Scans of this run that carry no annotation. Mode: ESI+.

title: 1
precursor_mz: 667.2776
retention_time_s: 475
mass_to_charge: [121.0994, 317.1741, 345.2355, 349.1432, 461.1933, 561.2408, 563.2292, 564.2388, 589.2386, 608.2532, 622.2734, 649.2774, 665.3472, 667.2823]
I: [14, 13, 17, 27, 16, 15, 13, 24, 15, 26, 29, 23, 21, 100]

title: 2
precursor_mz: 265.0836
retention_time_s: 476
mass_to_charge: [84.0516, 95.0873, 109.1013, 177.0551, 183.0492, 192.1108, 195.0582, 197.1206, 209.0047, 213.0505, 218.0723, 222.0179, 230.0922, 259.0881]
I: [49, 55, 86, 71, 67, 49, 100, 43, 61, 82, 67, 86, 39, 61]

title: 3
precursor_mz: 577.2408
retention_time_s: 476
mass_to_charge: [229.0831, 316.0897, 345.0984, 345.2333, 346.2486, 349.1365, 397.1706, 441.1147, 517.3625, 537.2441, 545.1776, 547.1854, 575.3839, 577.2419]
I: [5, 5, 7, 5, 5, 18, 6, 8, 9, 17, 7, 10, 7, 100]

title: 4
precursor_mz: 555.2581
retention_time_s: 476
mass_to_charge: [109.1049, 135.1150, 165.0555, 237.0826, 265.0709, 266.0831, 321.1350, 325.1405, 327.1531, 373.0876, 403.1388, 404.1399, 507.2590, 553.2300]
I: [9, 11, 39, 9, 42, 8, 9, 7, 8, 8, 100, 23, 8, 8]

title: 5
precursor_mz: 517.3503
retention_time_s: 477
mass_to_charge: [168.8690, 212.0071, 229.0862, 243.2160, 259.0941, 319.2830, 367.1892, 382.6921, 481.9971, 505.8420, 515.2444, 515.3284, 515.3544, 517.3512]
I: [4, 4, 3, 4, 14, 4, 5, 4, 4, 3, 4, 7, 7, 100]

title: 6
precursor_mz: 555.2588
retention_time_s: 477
mass_to_charge: [135.1160, 151.0787, 155.0686, 165.0551, 209.0829, 237.0747, 265.0698, 327.1578, 327.2391, 403.1385, 404.1450, 405.1443, 552.3638, 555.2631]
I: [9, 7, 7, 47, 13, 8, 37, 8, 6, 100, 20, 7, 9, 13]

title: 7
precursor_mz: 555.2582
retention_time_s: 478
mass_to_charge: [91.0536, 165.0540, 166.0571, 207.0259, 227.0892, 235.0223, 253.0758, 265.0733, 266.0741, 373.0959, 388.1165, 403.1384, 404.1424, 555.2617]
I: [11, 76, 21, 14, 9, 14, 8, 46, 10, 9, 13, 100, 47, 13]

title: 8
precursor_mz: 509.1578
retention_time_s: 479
mass_to_charge: [251.0708, 265.0827, 266.0882, 267.1028, 269.0808, 281.0776, 282.0819, 284.0925, 299.0847, 371.1173, 490.3417, 506.3300, 507.2798, 507.3304]
I: [54, 87, 19, 27, 29, 100, 13, 9, 18, 10, 9, 10, 9, 49]

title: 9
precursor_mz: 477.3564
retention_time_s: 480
mass_to_charge: [123.1193, 139.0748, 151.0714, 177.0968, 229.0875, 251.0675, 252.0761, 269.0738, 441.3409, 442.3344, 450.3785, 459.3623, 475.3112, 477.3600]
I: [7, 7, 5, 5, 6, 100, 10, 14, 5, 5, 4, 8, 13, 9]

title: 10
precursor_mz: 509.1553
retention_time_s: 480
mass_to_charge: [229.0854, 251.0685, 252.0663, 265.0885, 267.1010, 269.0800, 281.0787, 282.0805, 299.0868, 393.1893, 399.3221, 408.1031, 507.3272, 507.3683]
I: [9, 41, 9, 48, 9, 20, 100, 21, 32, 8, 8, 8, 31, 11]

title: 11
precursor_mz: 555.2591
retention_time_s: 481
mass_to_charge: [165.0554, 166.0580, 215.1119, 241.0697, 265.0677, 284.1071, 325.1587, 403.1407, 404.1350, 438.2319, 552.3687, 553.2971, 553.3512, 555.2637]
I: [100, 20, 15, 20, 18, 12, 13, 64, 14, 20, 32, 59, 20, 31]

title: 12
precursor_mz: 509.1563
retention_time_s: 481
mass_to_charge: [229.0875, 251.0681, 252.0706, 265.0803, 267.0985, 281.0779, 282.0833, 299.0892, 300.0951, 393.1868, 421.2168, 506.3179, 507.2499, 507.3319]
I: [21, 100, 36, 23, 14, 97, 67, 57, 19, 17, 15, 23, 41, 85]

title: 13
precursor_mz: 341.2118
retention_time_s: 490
mass_to_charge: [123.0415, 125.0549, 141.0581, 147.1072, 148.0854, 172.0179, 173.0249, 193.2010, 209.0781, 229.0482, 262.0223, 310.0807, 325.2614, 341.2137]
I: [14, 6, 7, 5, 5, 6, 9, 6, 7, 7, 6, 6, 8, 100]

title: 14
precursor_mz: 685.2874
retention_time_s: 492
mass_to_charge: [335.1838, 459.2140, 463.2150, 493.2156, 516.2266, 535.2325, 537.2161, 545.2460, 547.2783, 549.2488, 591.2600, 592.2613, 623.2883, 685.2863]
I: [9, 7, 8, 10, 17, 13, 8, 11, 7, 8, 42, 16, 22, 100]

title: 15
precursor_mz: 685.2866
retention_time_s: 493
mass_to_charge: [114.0611, 249.1176, 290.1459, 363.2842, 381.0326, 405.1354, 432.2471, 434.2192, 516.2055, 523.1891, 535.2402, 577.2529, 645.4851, 685.2849]
I: [21, 24, 20, 34, 23, 22, 44, 21, 31, 20, 30, 23, 30, 100]

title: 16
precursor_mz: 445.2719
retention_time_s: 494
mass_to_charge: [89.0595, 98.9848, 133.0873, 144.0774, 155.0113, 166.0946, 183.0413, 188.1037, 203.1832, 250.9519, 306.1172, 351.2004, 443.2313, 443.2773]
I: [12, 14, 15, 8, 33, 9, 100, 8, 6, 6, 6, 12, 6, 21]

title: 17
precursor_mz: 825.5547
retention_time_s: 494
mass_to_charge: [172.9480, 335.2570, 336.2758, 368.2509, 437.2512, 485.2868, 489.3632, 507.2507, 580.2932, 580.7878, 583.2737, 649.3723, 823.4053, 825.5565]
I: [1, 3, 1, 1, 1, 2, 1, 1, 1, 1, 1, 1, 1, 100]

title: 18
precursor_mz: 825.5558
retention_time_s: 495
mass_to_charge: [81.0661, 89.0615, 145.0278, 229.1490, 260.2075, 275.2004, 333.2144, 335.2568, 367.2459, 455.7484, 529.4008, 627.4532, 821.6118, 825.5560]
I: [3, 2, 2, 2, 2, 3, 2, 5, 2, 2, 3, 4, 4, 100]

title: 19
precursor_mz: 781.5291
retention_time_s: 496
mass_to_charge: [110.0747, 133.0869, 167.1069, 243.1621, 257.1150, 263.1656, 272.2087, 455.1212, 507.2482, 573.0917, 740.2608, 777.4165, 779.3960, 781.5297]
I: [1, 3, 1, 1, 2, 1, 1, 1, 2, 1, 1, 1, 3, 100]

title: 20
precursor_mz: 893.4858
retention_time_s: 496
mass_to_charge: [347.0938, 405.1387, 453.2142, 527.1421, 565.2381, 615.2593, 623.2512, 645.2308, 646.2334, 681.3508, 731.4419, 890.5253, 891.5390, 893.4852]
I: [4, 3, 5, 3, 3, 10, 4, 7, 5, 8, 5, 3, 3, 100]

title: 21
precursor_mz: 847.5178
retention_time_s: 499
mass_to_charge: [79.0541, 313.2830, 323.1413, 501.3590, 519.3015, 520.3022, 549.2640, 559.1526, 569.2949, 570.2958, 843.4866, 844.4855, 845.4879, 847.5208]
I: [2, 2, 3, 3, 6, 2, 2, 2, 12, 3, 14, 8, 6, 100]

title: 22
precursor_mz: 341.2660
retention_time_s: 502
mass_to_charge: [149.0949, 159.1115, 193.0789, 213.0472, 221.0220, 229.0877, 243.0748, 269.1182, 299.6919, 307.9999, 313.0267, 339.1532, 339.2115, 341.2669]
I: [4, 7, 5, 4, 5, 7, 5, 4, 7, 4, 4, 5, 6, 100]

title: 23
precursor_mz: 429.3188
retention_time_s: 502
mass_to_charge: [107.0835, 123.0350, 139.0083, 207.0095, 217.1599, 239.2006, 249.0943, 293.1334, 317.1797, 385.1864, 407.6654, 427.1599, 427.3330, 429.3165]
I: [5, 7, 5, 7, 6, 7, 6, 15, 11, 6, 6, 6, 7, 100]

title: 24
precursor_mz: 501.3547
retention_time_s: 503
mass_to_charge: [98.0670, 105.0344, 127.0400, 229.0801, 230.1025, 259.1054, 263.0762, 365.1664, 374.1550, 374.6635, 385.1227, 498.2896, 499.2470, 501.3502]
I: [19, 20, 19, 36, 32, 43, 22, 23, 69, 21, 27, 25, 26, 100]

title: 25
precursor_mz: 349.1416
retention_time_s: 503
mass_to_charge: [97.0640, 109.0973, 151.0952, 161.9690, 165.0548, 173.0598, 207.0330, 274.8912, 301.1706, 303.1830, 317.2679, 333.3038, 347.1741, 349.1432]
I: [7, 10, 6, 7, 8, 9, 7, 8, 7, 11, 11, 7, 8, 100]

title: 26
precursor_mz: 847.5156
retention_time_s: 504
mass_to_charge: [137.0968, 279.6941, 371.0469, 440.1121, 483.1484, 519.2874, 569.3012, 599.0875, 808.0017, 843.4852, 844.4948, 845.3773, 845.4861, 847.5195]
I: [7, 5, 5, 6, 5, 9, 6, 6, 6, 5, 8, 7, 17, 100]

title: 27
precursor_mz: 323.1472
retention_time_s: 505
mass_to_charge: [139.0635, 152.0599, 183.0808, 185.0603, 203.0315, 241.0455, 251.0922, 255.0684, 267.0975, 281.0788, 282.0819, 292.2084, 297.1125, 323.1482]
I: [5, 5, 6, 6, 6, 9, 8, 8, 6, 13, 7, 6, 11, 100]

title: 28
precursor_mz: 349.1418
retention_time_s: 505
mass_to_charge: [81.0690, 135.0798, 144.0733, 165.0534, 170.0153, 201.0533, 201.0831, 209.0863, 235.0955, 240.1323, 255.0486, 311.0105, 326.1970, 349.1435]
I: [8, 6, 7, 7, 8, 6, 7, 8, 7, 8, 6, 9, 6, 100]

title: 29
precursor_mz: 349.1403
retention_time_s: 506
mass_to_charge: [85.1107, 97.0947, 132.9633, 184.1321, 187.1484, 203.0477, 222.1004, 248.1232, 291.2029, 312.0001, 318.1143, 318.8224, 327.1001, 349.1432]
I: [10, 7, 8, 8, 7, 7, 8, 7, 8, 7, 7, 7, 7, 100]

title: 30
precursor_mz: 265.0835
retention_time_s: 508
mass_to_charge: [95.0896, 110.9761, 111.0803, 131.0513, 157.0154, 205.1379, 207.1355, 211.0345, 221.1522, 223.1020, 229.0888, 241.1079, 246.1081, 265.0855]
I: [12, 14, 16, 11, 17, 16, 9, 26, 12, 13, 10, 9, 14, 100]

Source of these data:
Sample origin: Citrus sinensis
Instrument: maXis 4G
Preparation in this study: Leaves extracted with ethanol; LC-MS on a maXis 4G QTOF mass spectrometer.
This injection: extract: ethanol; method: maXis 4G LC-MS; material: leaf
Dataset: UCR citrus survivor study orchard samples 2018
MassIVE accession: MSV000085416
